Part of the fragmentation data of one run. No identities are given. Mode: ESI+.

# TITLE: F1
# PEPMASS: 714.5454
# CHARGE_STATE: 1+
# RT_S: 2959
|m/z|RA|
|-----|-----|
|184.1146|100|
|311.2626|3|
|375.3209|5|
|393.1764|3|
|448.1770|6|
|458.2636|4|
|476.3844|9|
|655.5984|6|

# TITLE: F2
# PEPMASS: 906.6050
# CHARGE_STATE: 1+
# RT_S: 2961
|m/z|RA|
|-----|-----|
|184.1122|17|
|355.0507|28|
|502.3239|34|
|588.4169|14|
|646.6886|78|
|667.8224|14|
|721.6587|14|
|744.7118|14|
|808.8110|16|
|846.5890|100|
|847.6503|67|
|883.8495|26|
|888.5425|68|
|889.3715|29|

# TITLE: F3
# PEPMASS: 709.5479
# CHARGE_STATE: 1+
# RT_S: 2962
|m/z|RA|
|-----|-----|
|184.0730|100|
|185.0767|37|
|186.0774|28|
|187.0808|5|

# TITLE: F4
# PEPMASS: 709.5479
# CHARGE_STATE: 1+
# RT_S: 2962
|m/z|RA|
|-----|-----|
|184.0009|100|
|184.9683|40|
|185.9959|33|
|187.0806|4|
|709.5538|12|

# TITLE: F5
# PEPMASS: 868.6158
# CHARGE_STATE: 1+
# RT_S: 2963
|m/z|RA|
|-----|-----|
|129.8742|4|
|138.8911|3|
|176.8628|4|
|184.0729|100|
|207.9970|11|
|258.9000|3|
|378.1606|3|
|425.0874|3|
|468.1329|3|
|561.4537|4|
|571.6138|3|
|573.9753|3|
|623.3463|3|
|685.4241|15|

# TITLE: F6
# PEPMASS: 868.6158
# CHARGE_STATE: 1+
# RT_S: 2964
|m/z|RA|
|-----|-----|
|566.6979|7|
|584.2036|9|
|603.4672|13|
|608.5205|9|
|682.5094|8|
|685.5070|38|
|725.9330|9|
|731.0297|11|
|808.7367|15|
|809.5435|14|
|816.5500|9|
|825.0349|16|
|850.5580|17|
|868.6228|100|

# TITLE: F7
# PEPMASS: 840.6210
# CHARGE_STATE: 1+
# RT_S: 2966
|m/z|RA|
|-----|-----|
|184.0470|100|
|237.9890|6|
|402.3406|10|
|556.5286|7|
|585.9532|5|
|653.8593|7|
|655.6758|68|
|656.5806|6|
|657.7056|7|
|780.4648|9|
|781.6415|53|
|797.6610|11|
|822.7321|46|
|823.7349|19|

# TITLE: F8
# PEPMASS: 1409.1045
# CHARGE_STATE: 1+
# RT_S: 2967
|m/z|RA|
|-----|-----|
|703.6146|52|
|704.6177|3|
|706.5946|67|
|720.6283|7|
|889.6340|100|

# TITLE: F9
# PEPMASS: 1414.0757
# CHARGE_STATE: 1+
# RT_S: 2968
|m/z|RA|
|-----|-----|
|706.6183|90|
|707.5919|100|
|708.5649|24|
|720.5799|13|
|721.5832|15|
|722.6516|5|
|889.6613|5|
|890.6439|7|
|1354.0360|4|

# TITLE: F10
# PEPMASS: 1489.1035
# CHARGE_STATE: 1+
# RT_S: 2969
|m/z|RA|
|-----|-----|
|706.6052|83|
|707.6345|25|
|720.6333|12|
|721.6285|4|
|782.6776|100|
|783.6508|35|
|796.6517|14|
|797.7090|5|
|889.6880|5|
|965.7825|6|
|966.7603|4|
|1429.1799|3|
|1430.1842|4|

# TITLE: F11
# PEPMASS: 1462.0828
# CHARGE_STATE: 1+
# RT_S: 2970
|m/z|RA|
|-----|-----|
|706.6104|92|
|720.6156|12|
|756.6404|100|
|757.6805|3|
|758.7445|3|
|770.6306|16|
|889.6146|4|
|939.7015|6|
|940.7584|4|
|941.8634|4|
|1403.0430|6|

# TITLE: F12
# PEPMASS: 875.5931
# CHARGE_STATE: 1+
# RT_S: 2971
|m/z|RA|
|-----|-----|
|353.1051|12|
|614.6621|14|
|615.5977|55|
|689.6257|13|
|690.6765|100|
|728.6052|14|
|777.4696|30|
|788.6154|34|
|815.6019|13|
|816.6844|18|
|824.6525|12|
|839.9988|12|
|843.5941|12|
|857.5929|45|

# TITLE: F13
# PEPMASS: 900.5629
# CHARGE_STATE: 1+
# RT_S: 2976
|m/z|RA|
|-----|-----|
|184.0633|21|
|283.0786|56|
|559.4413|9|
|639.7358|18|
|640.6727|100|
|642.5812|10|
|706.7023|56|
|715.6542|51|
|770.8696|9|
|802.5743|11|
|841.6865|24|
|842.7664|12|
|882.7981|32|
|883.6735|9|

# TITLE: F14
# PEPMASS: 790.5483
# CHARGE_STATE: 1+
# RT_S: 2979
|m/z|RA|
|-----|-----|
|183.9677|16|
|603.5541|12|
|604.5431|13|
|605.6008|100|
|649.5519|15|
|692.4846|22|
|731.5780|5|
|772.5741|11|

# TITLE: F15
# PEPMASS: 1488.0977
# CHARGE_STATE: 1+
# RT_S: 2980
|m/z|RA|
|-----|-----|
|706.5525|74|
|720.6346|10|
|782.6060|100|
|783.4243|5|
|796.6591|15|
|889.6417|4|
|965.7200|7|
|1429.2618|4|

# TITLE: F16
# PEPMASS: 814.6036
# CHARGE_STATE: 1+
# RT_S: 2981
|m/z|RA|
|-----|-----|
|161.1212|4|
|184.0295|46|
|528.8015|32|
|552.8402|20|
|604.8178|9|
|716.6095|55|
|729.6384|34|
|751.7800|9|
|777.5272|11|
|783.6891|10|
|784.3530|14|
|796.6195|100|

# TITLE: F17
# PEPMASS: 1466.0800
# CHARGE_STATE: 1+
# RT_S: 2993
|m/z|RA|
|-----|-----|
|706.6506|63|
|707.6274|38|
|708.6165|17|
|721.5997|15|
|732.7012|37|
|733.5564|79|
|734.6381|100|
|735.6364|40|
|760.7632|86|
|761.7294|29|
|774.6877|18|
|775.7068|11|
|890.7887|14|
|1407.2404|22|

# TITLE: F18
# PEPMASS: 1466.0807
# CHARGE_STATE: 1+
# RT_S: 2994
|m/z|RA|
|-----|-----|
|706.5928|37|
|707.6904|10|
|708.6552|11|
|732.5481|100|
|733.6465|91|
|734.6440|52|
|746.7334|15|
|747.7194|12|
|756.7120|8|
|758.6199|13|
|759.6838|15|
|760.7020|18|
|916.7072|14|
|1407.3008|7|

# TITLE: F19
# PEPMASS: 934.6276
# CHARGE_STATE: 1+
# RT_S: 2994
|m/z|RA|
|-----|-----|
|286.9184|100|
|499.5298|18|
|629.6057|77|
|736.8135|30|
|782.7102|18|
|871.8074|24|
|874.6606|37|
|875.5050|18|
|876.8258|19|
|884.3883|19|
|894.2249|30|
|907.7502|18|
|916.8405|56|
|926.0632|23|

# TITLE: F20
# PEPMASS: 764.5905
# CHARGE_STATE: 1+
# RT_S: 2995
|m/z|RA|
|-----|-----|
|95.0859|4|
|184.0728|100|
|325.1571|4|
|337.2752|4|
|339.2887|9|
|623.5030|18|
|666.4583|45|

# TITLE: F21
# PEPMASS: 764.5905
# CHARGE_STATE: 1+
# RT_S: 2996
|m/z|RA|
|-----|-----|
|184.0085|6|
|579.5643|8|
|623.5505|73|
|666.5112|30|
|706.5969|100|

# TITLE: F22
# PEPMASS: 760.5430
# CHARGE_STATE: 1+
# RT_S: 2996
|m/z|RA|
|-----|-----|
|183.9795|100|
|520.5736|5|
|522.6158|6|
|540.4933|7|
|575.5371|11|
|683.6915|13|
|684.6321|83|
|701.7217|22|
|702.6383|80|
|742.5165|5|

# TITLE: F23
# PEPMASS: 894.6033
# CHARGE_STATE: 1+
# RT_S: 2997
|m/z|RA|
|-----|-----|
|332.3865|9|
|587.2893|15|
|738.7489|34|
|740.5844|13|
|796.8666|32|
|820.7806|34|
|834.5791|73|
|850.7191|32|
|857.7858|100|
|858.7472|24|
|876.6714|92|

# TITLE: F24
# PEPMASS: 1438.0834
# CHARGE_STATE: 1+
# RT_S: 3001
|m/z|RA|
|-----|-----|
|706.5805|88|
|720.6138|14|
|732.6493|100|
|733.6743|3|
|746.6074|13|
|889.6740|5|
|915.6370|10|
|1379.1738|5|

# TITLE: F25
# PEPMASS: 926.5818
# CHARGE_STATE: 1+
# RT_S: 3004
|m/z|RA|
|-----|-----|
|345.2154|8|
|383.2494|18|
|559.0741|6|
|603.7048|9|
|661.3169|8|
|665.5976|6|
|666.6453|42|
|667.5549|12|
|684.6489|7|
|732.6759|100|
|801.6083|6|
|897.5057|9|
|908.8368|18|
|909.7734|16|

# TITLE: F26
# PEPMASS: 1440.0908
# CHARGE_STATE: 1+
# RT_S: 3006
|m/z|RA|
|-----|-----|
|706.6082|73|
|707.5892|84|
|708.5756|21|
|720.6395|12|
|721.6074|14|
|732.6168|74|
|733.5992|100|
|734.6163|26|
|746.6257|11|
|747.6143|14|
|889.6592|5|
|890.6537|6|
|916.7061|6|
|1380.1221|5|

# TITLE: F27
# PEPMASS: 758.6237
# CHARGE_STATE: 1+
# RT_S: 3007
|m/z|RA|
|-----|-----|
|184.0728|100|
|185.0766|11|
|186.0773|4|
|264.2680|13|
|520.5073|3|

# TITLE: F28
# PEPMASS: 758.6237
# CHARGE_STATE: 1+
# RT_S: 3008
|m/z|RA|
|-----|-----|
|183.9730|100|
|185.0829|17|
|186.0633|4|
|520.5969|9|
|538.4866|12|
|604.7189|7|
|682.6438|81|
|698.9163|3|
|699.6343|12|
|700.6090|78|
|701.3655|5|

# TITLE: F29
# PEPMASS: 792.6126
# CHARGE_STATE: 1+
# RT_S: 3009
|m/z|RA|
|-----|-----|
|146.9814|11|
|184.0728|100|
|609.4839|7|

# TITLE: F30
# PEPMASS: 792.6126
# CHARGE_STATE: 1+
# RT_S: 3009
|m/z|RA|
|-----|-----|
|183.9885|42|
|575.4500|5|
|604.5332|3|
|605.6588|6|
|606.6295|5|
|607.6396|20|
|609.5676|14|
|651.6335|17|
|694.6276|20|
|733.5416|100|
|734.6204|9|
|774.6510|11|

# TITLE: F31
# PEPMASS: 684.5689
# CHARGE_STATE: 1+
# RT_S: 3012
|m/z|RA|
|-----|-----|
|256.3026|6|
|264.2512|52|
|265.2397|64|
|266.3136|22|
|444.4642|4|
|492.4267|3|
|502.5779|17|
|503.5129|45|
|504.5539|100|
|506.5887|14|
|520.8203|6|
|521.5909|16|
|522.6583|44|

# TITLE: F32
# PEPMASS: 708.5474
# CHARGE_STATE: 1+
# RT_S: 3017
|m/z|RA|
|-----|-----|
|184.0728|100|
|185.0765|27|
|186.0772|13|

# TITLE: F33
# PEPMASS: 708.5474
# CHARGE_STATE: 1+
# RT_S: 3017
|m/z|RA|
|-----|-----|
|183.9613|100|
|185.0042|32|
|186.0325|21|

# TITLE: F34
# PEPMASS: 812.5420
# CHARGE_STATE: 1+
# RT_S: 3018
|m/z|RA|
|-----|-----|
|184.0534|50|
|208.0130|18|
|528.4886|13|
|605.6279|20|
|611.3438|8|
|627.5603|52|
|629.6600|28|
|714.6897|100|
|725.6240|9|
|753.6243|34|
|767.3337|35|
|786.1510|17|
|794.6373|29|
|795.6099|23|

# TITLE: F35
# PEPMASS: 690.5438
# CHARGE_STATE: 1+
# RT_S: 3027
|m/z|RA|
|-----|-----|
|184.0791|8|
|265.3304|4|
|349.2094|10|
|350.1848|9|
|351.1980|6|
|369.3063|3|
|464.2527|3|
|581.6833|2|
|598.4461|3|
|615.8122|3|
|630.4957|13|
|631.6028|14|
|647.8143|14|
|690.5532|100|

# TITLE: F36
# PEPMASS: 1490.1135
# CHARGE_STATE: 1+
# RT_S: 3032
|m/z|RA|
|-----|-----|
|706.5887|5|
|732.6144|100|
|733.5873|12|
|746.6147|15|
|755.7679|4|
|756.6662|14|
|757.6323|15|
|758.6227|93|
|772.6205|14|
|783.6066|8|
|784.6016|6|
|915.6729|7|
|941.7716|5|
|1431.2250|7|

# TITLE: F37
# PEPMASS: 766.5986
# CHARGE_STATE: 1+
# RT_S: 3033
|m/z|RA|
|-----|-----|
|184.0133|100|
|525.3521|4|
|583.6745|3|
|625.6919|3|
|668.5593|55|
|707.6387|18|
|708.6798|6|
|748.7316|11|
|749.5461|7|

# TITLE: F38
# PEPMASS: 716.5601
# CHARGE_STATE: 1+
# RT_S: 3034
|m/z|RA|
|-----|-----|
|183.9911|100|

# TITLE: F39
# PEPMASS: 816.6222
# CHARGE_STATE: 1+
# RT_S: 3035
|m/z|RA|
|-----|-----|
|166.0317|11|
|184.0636|100|
|479.0240|7|
|548.0400|7|
|551.8586|11|
|574.2858|5|
|588.5570|9|
|718.6521|6|
|725.5759|17|
|728.9025|12|
|729.6584|10|
|757.6593|39|
|789.6101|15|
|798.8040|17|

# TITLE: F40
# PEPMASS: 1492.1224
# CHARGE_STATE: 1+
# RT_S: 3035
|m/z|RA|
|-----|-----|
|732.6579|95|
|733.6271|87|
|734.6396|16|
|746.6431|15|
|747.6483|14|
|758.6182|86|
|759.6395|100|
|760.6135|22|
|772.6675|13|
|773.6704|16|
|916.7723|6|
|942.6991|6|
|1432.1871|9|
|1433.2137|4|

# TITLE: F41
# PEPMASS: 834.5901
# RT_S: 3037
|m/z|RA|
|-----|-----|
|183.9941|100|
|184.9595|18|
|186.0969|7|
|506.4810|3|
|550.7516|4|
|649.5562|20|
|736.6674|6|
|747.6205|14|
|774.5813|5|
|775.6130|18|

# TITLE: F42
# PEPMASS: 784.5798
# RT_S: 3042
|m/z|RA|
|-----|-----|
|183.9783|100|
|185.0146|22|
|186.0115|7|
|310.2378|4|
|460.0557|4|
|496.2744|4|
|501.2355|23|
|503.4250|6|
|723.3704|4|
|725.5298|11|
|738.6708|5|
|781.7075|4|

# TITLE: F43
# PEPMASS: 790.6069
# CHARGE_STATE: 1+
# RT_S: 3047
|m/z|RA|
|-----|-----|
|184.0352|100|
|524.4177|8|
|548.3105|7|
|591.3743|16|
|597.3292|7|
|603.4960|11|
|605.3547|82|
|646.6293|6|
|649.5685|72|
|692.6783|84|
|731.8118|19|
|768.8439|12|
|772.8225|24|
|773.8098|8|

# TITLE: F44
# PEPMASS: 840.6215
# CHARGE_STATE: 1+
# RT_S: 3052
|m/z|RA|
|-----|-----|
|184.0733|13|
|387.2790|21|
|476.3465|13|
|513.3509|10|
|524.3199|9|
|642.7520|9|
|742.6884|15|
|752.4552|29|
|758.1627|34|
|780.3945|8|
|781.7211|33|
|796.4402|12|
|822.7104|100|
|829.2664|14|

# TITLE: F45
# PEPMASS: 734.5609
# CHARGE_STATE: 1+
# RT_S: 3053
|m/z|RA|
|-----|-----|
|184.0318|100|
|185.0171|30|
|186.1021|10|
|482.4273|3|

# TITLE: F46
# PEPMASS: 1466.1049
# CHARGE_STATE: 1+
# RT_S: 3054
|m/z|RA|
|-----|-----|
|706.6936|7|
|707.6342|5|
|732.6188|95|
|733.5961|100|
|734.6096|22|
|746.7067|15|
|747.6570|16|
|748.7166|4|
|758.6102|5|
|759.6370|10|
|760.6395|4|
|915.6803|5|
|916.6960|7|
|1406.1884|5|

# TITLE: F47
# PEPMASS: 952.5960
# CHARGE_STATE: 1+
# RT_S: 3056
|m/z|RA|
|-----|-----|
|281.2938|5|
|283.9474|5|
|361.3808|4|
|564.7725|7|
|628.6483|8|
|629.9253|4|
|667.2134|4|
|692.6449|100|
|758.7375|63|
|770.7078|5|
|801.6648|6|
|851.1110|7|
|878.7147|5|
|892.5204|5|

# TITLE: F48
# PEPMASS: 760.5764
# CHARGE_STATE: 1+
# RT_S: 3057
|m/z|RA|
|-----|-----|
|184.0223|100|
|185.0385|25|
|186.0450|11|

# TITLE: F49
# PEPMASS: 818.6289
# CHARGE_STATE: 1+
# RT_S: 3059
|m/z|RA|
|-----|-----|
|183.9760|72|
|461.3322|9|
|605.7008|11|
|632.5715|10|
|633.6906|43|
|635.5194|23|
|677.5864|9|
|720.6121|37|
|758.4868|18|
|759.5983|100|
|760.5698|47|
|780.8313|9|
|800.6471|27|
|801.5750|14|

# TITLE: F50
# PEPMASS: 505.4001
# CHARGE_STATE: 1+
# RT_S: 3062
|m/z|RA|
|-----|-----|
|165.2619|38|
|388.5484|22|
|421.2191|100|
|487.4196|58|

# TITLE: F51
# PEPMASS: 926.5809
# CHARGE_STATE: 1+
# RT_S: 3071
|m/z|RA|
|-----|-----|
|283.1711|28|
|284.1464|8|
|600.1095|9|
|643.5621|10|
|665.7384|24|
|666.6281|100|
|667.8302|7|
|684.6703|7|
|764.5564|10|
|780.5463|7|
|799.5994|12|
|822.5620|7|
|867.5963|24|
|908.8684|14|

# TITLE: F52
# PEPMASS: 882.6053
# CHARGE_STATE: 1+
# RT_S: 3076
|m/z|RA|
|-----|-----|
|284.3297|10|
|295.9845|24|
|307.2269|11|
|308.0942|100|
|477.7694|7|
|478.4257|19|
|575.7000|22|
|644.2328|38|
|723.6028|16|
|754.1210|34|
|819.5341|35|
|822.6194|98|
|823.4711|24|
|865.1000|60|

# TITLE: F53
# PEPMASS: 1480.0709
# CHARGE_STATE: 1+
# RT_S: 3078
|m/z|RA|
|-----|-----|
|720.6116|73|
|721.6244|77|
|722.6223|17|
|732.5701|10|
|734.6199|14|
|735.6713|13|
|746.6882|7|
|747.6757|11|
|758.6256|77|
|759.6132|100|
|760.6113|23|
|772.6323|8|
|773.6721|17|
|1420.2948|9|

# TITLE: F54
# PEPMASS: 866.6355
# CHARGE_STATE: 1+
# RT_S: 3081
|m/z|RA|
|-----|-----|
|184.0857|85|
|541.2112|14|
|564.3199|32|
|575.7093|32|
|584.6111|26|
|648.4462|20|
|778.9449|44|
|795.4639|29|
|807.7062|83|
|820.7744|100|
|823.2218|32|
|848.8491|62|
|857.6460|26|

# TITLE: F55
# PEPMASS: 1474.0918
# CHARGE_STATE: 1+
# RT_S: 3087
|m/z|RA|
|-----|-----|
|714.6072|8|
|715.6336|12|
|716.6352|100|
|730.6224|11|
|732.7524|17|
|740.7345|3|
|742.6324|26|
|758.7278|77|
|759.8022|17|
|767.7911|3|
|772.6991|17|
|941.8485|9|
|1415.2336|10|

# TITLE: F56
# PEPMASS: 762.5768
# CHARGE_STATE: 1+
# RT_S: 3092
|m/z|RA|
|-----|-----|
|184.0729|100|
|185.0765|18|
|186.0772|17|
|187.0810|3|

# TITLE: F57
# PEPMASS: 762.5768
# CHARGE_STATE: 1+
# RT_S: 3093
|m/z|RA|
|-----|-----|
|184.0412|100|
|184.9867|27|
|186.0177|20|
|187.1040|4|
|577.5524|45|
|621.5536|18|
|664.5493|8|
|703.4618|5|
|719.4756|29|
|744.6967|11|

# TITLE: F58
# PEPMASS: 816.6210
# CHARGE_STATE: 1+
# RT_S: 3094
|m/z|RA|
|-----|-----|
|184.0631|49|
|185.1173|12|
|473.2997|10|
|628.8412|17|
|630.6436|19|
|631.5615|78|
|675.6580|79|
|718.5707|100|
|725.8501|9|
|756.7650|25|
|757.5804|66|
|758.6230|15|
|773.7655|18|
|798.3600|23|

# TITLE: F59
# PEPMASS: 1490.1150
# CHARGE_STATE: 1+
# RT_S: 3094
|m/z|RA|
|-----|-----|
|732.5790|91|
|746.7072|15|
|758.6057|100|
|772.6117|15|
|915.7197|5|
|941.7909|7|
|1431.2218|4|

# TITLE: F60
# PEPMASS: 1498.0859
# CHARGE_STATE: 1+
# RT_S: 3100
|m/z|RA|
|-----|-----|
|732.6040|34|
|733.6650|14|
|740.6874|100|
|741.6329|36|
|754.6041|12|
|755.6870|9|
|758.6836|91|
|759.5632|35|
|766.6656|70|
|767.6310|27|
|772.7135|17|
|792.7546|9|
|808.6833|9|
|1440.1019|9|

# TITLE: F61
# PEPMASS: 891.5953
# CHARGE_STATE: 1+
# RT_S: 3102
|m/z|RA|
|-----|-----|
|264.0145|26|
|341.3474|38|
|415.2394|49|
|462.4399|35|
|465.1369|35|
|595.4164|51|
|607.5228|33|
|631.6080|30|
|673.6042|45|
|769.7429|28|
|780.7123|26|
|793.8644|59|
|831.6400|100|
|832.5647|63|

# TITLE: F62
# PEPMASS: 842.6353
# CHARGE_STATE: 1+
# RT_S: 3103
|m/z|RA|
|-----|-----|
|184.0297|100|
|515.2554|6|
|556.5250|4|
|561.4794|3|
|617.7805|8|
|657.4766|7|
|716.8877|4|
|719.4313|4|
|749.1266|3|
|769.5077|3|
|783.7772|12|
|824.8683|29|
|825.5232|4|

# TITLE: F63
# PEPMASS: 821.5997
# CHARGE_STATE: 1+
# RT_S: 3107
|m/z|RA|
|-----|-----|
|184.0728|100|
|185.0761|15|
|637.4257|11|
|638.4268|78|
|758.5497|3|
|765.3776|12|

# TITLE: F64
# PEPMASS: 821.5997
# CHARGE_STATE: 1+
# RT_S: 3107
|m/z|RA|
|-----|-----|
|184.0824|15|
|185.0884|3|
|385.4393|3|
|565.2742|4|
|614.6354|3|
|637.3139|21|
|638.4688|100|
|639.4827|32|
|723.5909|18|
|761.5846|5|
|762.4628|41|
|763.4752|14|
|765.5143|12|
|803.7242|12|

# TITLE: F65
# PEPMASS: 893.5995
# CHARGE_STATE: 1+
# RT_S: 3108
|m/z|RA|
|-----|-----|
|184.1488|34|
|611.4168|14|
|750.8683|28|
|833.6371|55|
|834.7593|53|
|872.3737|23|
|874.8064|82|
|875.5663|100|

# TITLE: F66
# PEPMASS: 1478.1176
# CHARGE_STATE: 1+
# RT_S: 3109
|m/z|RA|
|-----|-----|
|717.8118|4|
|718.7035|5|
|719.8339|8|
|720.6158|82|
|732.6681|5|
|734.6758|14|
|746.7020|5|
|758.6174|100|
|759.6962|6|
|760.7144|3|
|772.6777|14|
|903.6429|5|
|941.7579|7|
|1419.1604|6|

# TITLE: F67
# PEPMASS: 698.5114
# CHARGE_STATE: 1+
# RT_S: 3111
|m/z|RA|
|-----|-----|
|363.3542|59|
|364.4340|41|
|386.3061|47|
|447.2414|28|
|453.2700|90|
|485.7348|36|
|619.6247|35|
|639.3052|14|
|652.7013|59|
|681.5095|100|
|696.5883|34|

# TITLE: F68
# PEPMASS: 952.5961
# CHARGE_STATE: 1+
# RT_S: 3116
|m/z|RA|
|-----|-----|
|283.1527|25|
|504.5005|16|
|584.1318|13|
|603.7465|24|
|645.3372|14|
|691.7556|25|
|692.5629|48|
|693.3892|12|
|758.6666|100|
|791.7844|13|
|813.4043|19|
|839.5171|13|
|915.8928|17|
|934.7578|29|

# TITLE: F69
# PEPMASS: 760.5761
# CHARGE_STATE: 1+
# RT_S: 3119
|m/z|RA|
|-----|-----|
|184.0177|100|
|185.0111|25|
|186.0599|11|

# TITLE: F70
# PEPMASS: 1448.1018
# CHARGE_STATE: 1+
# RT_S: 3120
|m/z|RA|
|-----|-----|
|690.5974|80|
|704.6875|11|
|758.6141|100|
|772.6094|17|
|873.6683|5|
|941.6431|10|
|1389.0823|6|

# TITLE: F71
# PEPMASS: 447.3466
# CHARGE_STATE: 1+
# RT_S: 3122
|m/z|RA|
|-----|-----|
|85.1172|14|
|149.0592|4|
|175.1137|4|
|243.2986|4|
|289.0691|100|
|307.2281|38|
|361.4149|3|
|383.2926|6|
|401.3617|5|
|431.2546|13|
|438.9886|13|

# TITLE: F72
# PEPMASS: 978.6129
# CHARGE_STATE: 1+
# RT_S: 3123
|m/z|RA|
|-----|-----|
|476.3634|11|
|645.3568|12|
|717.5005|15|
|718.7235|15|
|784.7786|29|
|832.2906|12|
|918.2864|11|
|920.3496|24|
|925.7203|11|
|939.1311|29|
|941.8146|11|
|959.8859|52|
|961.1101|100|
|961.8881|16|

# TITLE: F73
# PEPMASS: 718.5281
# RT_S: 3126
|m/z|RA|
|-----|-----|
|167.0675|7|
|184.0418|100|
|185.2268|9|
|297.1559|11|
|377.2384|7|
|378.2932|7|
|451.4155|7|
|480.2968|10|
|504.3768|10|
|657.8387|18|
|674.5291|26|
|699.6450|14|
|700.6064|14|
|701.9564|17|

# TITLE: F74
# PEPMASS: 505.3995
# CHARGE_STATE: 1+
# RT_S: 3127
|m/z|RA|
|-----|-----|
|282.1609|23|
|283.1957|100|
|434.2268|29|
|446.6548|61|
|503.2544|26|

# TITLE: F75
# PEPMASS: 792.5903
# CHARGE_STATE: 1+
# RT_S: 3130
|m/z|RA|
|-----|-----|
|184.0355|100|
|184.9991|6|
|552.3993|3|
|606.6235|5|
|607.6105|19|
|651.5901|27|
|694.5831|7|
|733.5033|5|

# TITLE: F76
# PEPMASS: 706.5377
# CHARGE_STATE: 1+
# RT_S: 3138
|m/z|RA|
|-----|-----|
|184.0177|100|
|185.0837|18|
|292.2969|5|
|483.4641|6|
|697.5748|3|

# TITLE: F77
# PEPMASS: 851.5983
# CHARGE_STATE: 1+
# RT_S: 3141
|m/z|RA|
|-----|-----|
|184.0004|23|
|481.3571|21|
|548.2857|23|
|567.5183|24|
|568.2535|18|
|597.4729|38|
|600.9290|22|
|666.6413|59|
|725.7787|34|
|753.5957|100|
|764.6322|27|
|792.6404|46|
|793.3689|19|
|814.2731|22|

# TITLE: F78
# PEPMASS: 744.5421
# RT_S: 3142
|m/z|RA|
|-----|-----|
|184.0381|100|
|185.1342|21|
|570.5220|5|
|603.8664|6|
|619.6261|6|
|647.6305|56|
|732.2224|4|

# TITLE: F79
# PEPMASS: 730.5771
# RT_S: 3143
|m/z|RA|
|-----|-----|
|184.1248|100|
|292.3295|38|
|294.3586|50|
|325.1713|23|
|422.3587|40|
|521.4677|51|
|549.7734|37|
|576.5587|37|
|606.8361|88|
|632.5828|46|
|671.7947|43|
|711.2910|52|
|711.8964|21|

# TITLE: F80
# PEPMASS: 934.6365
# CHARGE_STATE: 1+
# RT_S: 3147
|m/z|RA|
|-----|-----|
|349.2055|15|
|468.7231|14|
|530.3696|14|
|577.4218|22|
|629.6689|26|
|772.5579|14|
|874.7318|15|
|877.5692|46|
|878.6110|73|
|879.6355|100|
|912.3777|25|
|915.7421|29|
|916.8517|29|
|917.7139|15|

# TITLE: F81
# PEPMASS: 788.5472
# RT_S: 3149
|m/z|RA|
|-----|-----|
|184.0347|26|
|184.9768|5|
|188.1759|5|
|503.1520|7|
|504.2557|5|
|603.6277|100|
|605.6797|8|
|647.6346|83|
|648.5322|5|
|690.6204|21|
|729.3546|27|
|745.5380|88|
|746.3202|10|
|770.6486|12|

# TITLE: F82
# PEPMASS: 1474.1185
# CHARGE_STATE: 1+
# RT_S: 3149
|m/z|RA|
|-----|-----|
|690.6035|81|
|704.6470|14|
|716.5992|28|
|730.7126|3|
|732.7111|5|
|742.7237|3|
|758.6177|27|
|772.5884|5|
|784.6420|100|
|798.7216|12|
|967.7092|8|
|1415.2638|6|

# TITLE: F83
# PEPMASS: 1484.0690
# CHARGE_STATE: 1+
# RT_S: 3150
|m/z|RA|
|-----|-----|
|125.0004|7|
|184.0730|100|
|185.0776|6|
|240.7965|4|
|601.5186|39|
|720.1891|4|
|837.4525|4|
|874.0385|4|
|917.6658|4|
|938.5295|4|
|1191.2142|4|
|1262.9016|4|
|1298.2639|12|
|1408.1251|4|

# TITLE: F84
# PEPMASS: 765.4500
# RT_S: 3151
|m/z|RA|
|-----|-----|
|481.2654|5|
|623.4795|30|
|624.5656|12|
|667.5990|100|
|705.4731|12|
|721.5983|45|
|722.5862|14|

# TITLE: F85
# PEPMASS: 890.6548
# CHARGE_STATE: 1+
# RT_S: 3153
|m/z|RA|
|-----|-----|
|308.0020|13|
|548.6066|23|
|583.4633|11|
|601.6599|16|
|608.4218|16|
|705.6653|19|
|707.5580|73|
|789.5377|14|
|807.5968|11|
|830.5990|39|
|831.5695|100|
|835.6301|14|
|872.6018|73|
|877.3818|20|

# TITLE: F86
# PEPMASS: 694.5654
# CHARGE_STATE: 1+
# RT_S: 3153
|m/z|RA|
|-----|-----|
|184.0728|100|
|185.0765|28|
|186.0772|13|

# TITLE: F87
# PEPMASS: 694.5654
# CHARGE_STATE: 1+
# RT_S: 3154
|m/z|RA|
|-----|-----|
|184.0060|100|
|185.0021|25|
|186.0619|10|
|327.2689|3|
|353.2157|7|
|373.1877|8|
|484.3008|8|
|571.6554|8|
|651.6199|9|

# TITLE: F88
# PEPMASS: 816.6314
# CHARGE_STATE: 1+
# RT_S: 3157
|m/z|RA|
|-----|-----|
|184.0876|100|
|306.9368|4|
|506.5143|5|
|550.4141|30|
|674.6537|5|
|718.6099|14|
|757.6105|8|
|816.6285|31|

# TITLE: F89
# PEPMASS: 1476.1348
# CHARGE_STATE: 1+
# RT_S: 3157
|m/z|RA|
|-----|-----|
|690.6089|15|
|691.6003|16|
|692.6138|100|
|706.6396|12|
|716.5753|11|
|717.6046|12|
|758.7161|10|
|759.6302|14|
|784.6243|100|
|785.6562|22|
|786.5726|5|
|798.6244|20|
|967.7152|14|
|1417.2103|7|

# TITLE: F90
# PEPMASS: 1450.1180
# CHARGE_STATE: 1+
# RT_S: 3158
|m/z|RA|
|-----|-----|
|690.6021|15|
|691.6587|17|
|692.6196|100|
|706.6445|9|
|716.6554|5|
|717.6099|4|
|732.6958|5|
|733.6268|5|
|758.6129|89|
|759.6270|23|
|760.6360|6|
|772.6409|16|
|941.6915|12|
|1391.1284|6|

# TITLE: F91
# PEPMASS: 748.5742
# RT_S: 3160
|m/z|RA|
|-----|-----|
|183.9969|100|
|184.9946|18|
|364.2569|32|
|385.2266|11|
|730.5519|7|

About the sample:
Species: Homo sapiens
Mass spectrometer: LTQ Orbitrap Velos
Study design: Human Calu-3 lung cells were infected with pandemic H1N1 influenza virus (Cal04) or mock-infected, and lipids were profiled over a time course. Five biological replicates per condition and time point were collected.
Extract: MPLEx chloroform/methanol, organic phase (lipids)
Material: cultured lung cells, lipid extract
Method: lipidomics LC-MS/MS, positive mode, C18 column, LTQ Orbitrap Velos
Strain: Calu-3
Time: 24 h
Treatment: pandemic H1N1 influenza virus (Cal04)
Project: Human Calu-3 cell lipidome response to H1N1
